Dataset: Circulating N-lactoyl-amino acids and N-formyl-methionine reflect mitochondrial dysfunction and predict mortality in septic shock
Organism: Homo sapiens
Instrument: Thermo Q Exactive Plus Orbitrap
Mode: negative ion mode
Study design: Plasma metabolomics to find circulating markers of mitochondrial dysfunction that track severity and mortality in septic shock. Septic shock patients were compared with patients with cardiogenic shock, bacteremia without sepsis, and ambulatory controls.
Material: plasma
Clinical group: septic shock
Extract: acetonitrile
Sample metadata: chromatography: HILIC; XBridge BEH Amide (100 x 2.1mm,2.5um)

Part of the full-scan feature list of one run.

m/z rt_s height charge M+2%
317.130 309 2.2e6 - -
265.093 309 2.2e6 1 -
88.041 309 2.1e6 - -
179.056 310 1.4e8 1 1
185.076 310 6.9e7 - -
113.024 310 4.9e7 1 1
92.035 310 3.7e7 - -
161.046 310 2.7e7 1 1
118.041 310 2.4e7 - -
143.035 310 2.2e7 1 1
239.077 310 1.7e7 1 2
105.038 310 1.5e7 - -
123.048 310 1.4e7 - -
167.066 310 1.3e7 - -
149.055 310 1.0e7 - -
131.035 310 1.0e7 1 -
87.009 310 9.6e6 1 3
245.097 310 8.9e6 1 -
85.030 310 7.4e6 1 11
222.062 310 6.9e6 1 -
365.139 310 5.1e6 1 2
359.120 310 5.1e6 1 4
90.019 310 4.3e6 - -
95.014 310 4.2e6 1 -
184.073 310 4.2e6 - -
228.082 310 3.6e6 - -
154.062 310 3.3e6 - -
173.057 310 2.4e6 - -
125.024 310 2.4e6 1 -
100.031 310 1.9e6 - -
83.014 310 1.6e6 - -
139.051 310 1.5e6 - -
117.038 310 1.3e6 - -
371.160 310 1.2e6 - -
373.125 312 6.9e6 1 3
313.068 312 3.4e6 1 -
72.993 312 2.8e6 - -
75.009 312 2.2e6 - -
372.130 312 2.0e6 - -
245.078 312 1.9e6 - -
225.062 312 1.5e6 1 -
102.028 312 1.4e6 1 -
278.050 312 1.4e6 2 -
73.030 312 1.3e6 - -
149.046 313 1.2e8 1 1
135.030 313 1.0e8 1 1
71.014 313 3.1e7 - -
367.105 313 7.3e6 1 3
329.109 313 2.2e6 1 -
221.067 313 2.2e6 1 29
366.109 313 1.9e6 - -
379.146 313 1.5e6 - -
335.129 313 1.1e6 - -
124.007 314 2.3e6 - -
315.093 314 1.2e6 1 -
102.056 314 1.1e6 - -
329.088 316 1.9e6 1 -
116.929 316 1.7e6 - -
75.009 316 1.4e6 - -
167.021 317 1.0e8 1 1
182.032 317 1.6e7 1 1
166.013 317 5.2e6 1 28
183.016 317 4.2e6 1 -
357.032 317 2.8e6 - -
256.991 317 2.4e6 - -
139.026 317 1.9e6 - -
315.042 317 1.9e6 1 -
347.084 317 1.7e6 1 -
249.024 317 1.2e6 - -
335.050 319 3.1e7 1 -
165.005 319 7.0e6 1 11
323.079 319 1.7e6 - -
303.058 319 1.2e6 - -
165.040 320 7.8e6 1 2
89.025 322 1.6e7 - -
269.088 323 4.7e6 1 -
83.025 323 1.4e6 1 -
156.991 325 2.2e8 - -
158.989 325 1.7e7 - -
89.025 325 1.6e7 - -
181.072 325 4.3e6 1 -
139.976 325 3.9e6 - -
142.975 325 3.9e6 - -
101.025 325 3.5e6 - -
87.009 326 1.2e6 - -
187.001 327 1.5e6 1 7
548.899 328 4.6e6 1 36
142.975 328 4.5e6 1 9
408.911 328 3.6e6 1 27
114.980 328 2.8e6 - -
646.876 328 1.8e6 1 40
294.903 328 1.7e6 1 21
137.996 328 1.6e6 - -
392.880 328 1.1e6 1 32
91.050 328 1.1e6 - -
156.991 329 3.0e8 1 8
352.945 329 2.8e7 1 20
254.968 329 1.5e7 1 14
450.922 329 1.3e7 1 28
88.040 329 7.9e6 - -
139.976 329 6.0e6 1 7
310.934 329 4.3e6 1 22
158.970 329 2.0e6 - -
506.888 329 1.7e6 1 39
228.028 330 1.5e6 - -
130.051 332 3.5e6 1 -
381.972 332 3.3e6 1 19
482.959 332 1.7e6 1 32
479.948 332 1.6e6 1 27
88.041 333 6.0e7 1 3
189.027 333 4.1e7 1 7
186.017 333 3.7e7 1 7
218.054 333 2.5e7 1 7
221.064 333 1.4e7 - -
215.044 333 1.1e7 1 7
384.982 333 3.2e6 1 21
287.005 333 1.7e6 - -
283.994 333 1.6e6 1 17
414.008 333 1.2e6 - -
126.905 334 2.7e6 - -
271.114 334 1.7e6 1 -
268.104 334 1.7e6 1 -
91.051 335 5.8e7 1 1
773.850 336 8.9e6 1 -
774.351 336 3.6e6 1 -
89.025 339 1.0e7 - -
165.040 339 4.0e6 - -
298.115 340 6.7e6 1 -
229.176 340 3.8e6 1 -
195.051 340 3.5e6 - -
101.025 340 3.2e6 - -
304.135 340 2.9e6 - -
145.014 340 2.2e6 - -
135.030 340 2.1e6 - -
275.065 340 1.9e6 - -
74.025 340 1.7e6 - -
152.120 340 1.7e6 - -
239.077 340 1.6e6 1 -
216.028 340 1.5e6 1 7
220.119 340 1.5e6 - -
72.009 340 1.3e6 - -
118.051 341 6.4e7 1 -
259.091 341 2.8e6 - -
315.042 341 1.8e6 1 -
83.025 341 1.4e6 - -
200.054 342 2.3e7 1 -
141.010 342 3.4e6 - -
282.057 342 2.6e6 - -
173.053 342 1.5e6 - -
238.994 342 1.5e6 - -
170.043 342 1.5e6 - -
141.008 342 1.3e6 - -
127.051 342 1.1e6 - -
320.997 343 5.6e6 1 7
403.000 343 4.9e6 1 6
485.003 343 3.5e6 - -
567.006 343 2.1e6 - -
364.060 343 1.9e6 - -
171.028 343 1.3e6 - -
649.010 343 1.3e6 - -
446.064 343 1.2e6 - -
156.028 346 1.8e7 1 -
127.001 346 8.9e6 1 -
158.034 346 7.4e6 - -
320.034 346 6.0e6 1 -
402.037 346 5.0e6 1 -
484.040 346 3.6e6 1 -
76.032 346 3.1e6 - -
238.031 346 3.0e6 - -
141.024 346 2.6e6 - -
322.041 346 2.4e6 - -
404.044 346 2.2e6 1 -
566.043 346 2.0e6 1 -
486.046 346 1.6e6 1 -
648.046 346 1.6e6 1 47
240.038 346 1.4e6 - -
74.025 347 6.5e6 1 -
141.017 348 8.1e8 - -
143.021 348 6.7e6 1 -
307.027 348 3.3e6 - -
305.042 348 1.1e6 - -
127.001 349 9.3e6 - -
553.037 349 1.5e6 - -
470.032 350 8.9e6 - -
89.025 350 3.0e6 - -
716.042 350 1.9e6 1 -
879.045 350 1.6e6 1 -
140.998 350 1.1e6 - -
223.020 351 1.2e8 1 -
373.010 351 2.4e6 - -
455.014 351 1.5e6 - -
99.007 354 9.9e6 - -
145.062 355 3.2e7 1 -
227.065 355 2.7e7 1 -
127.001 355 8.6e6 - -
309.068 355 8.4e6 1 -
391.071 355 6.7e6 1 -
141.011 355 5.8e6 - -
473.074 355 4.5e6 1 -
141.022 355 4.4e6 - -
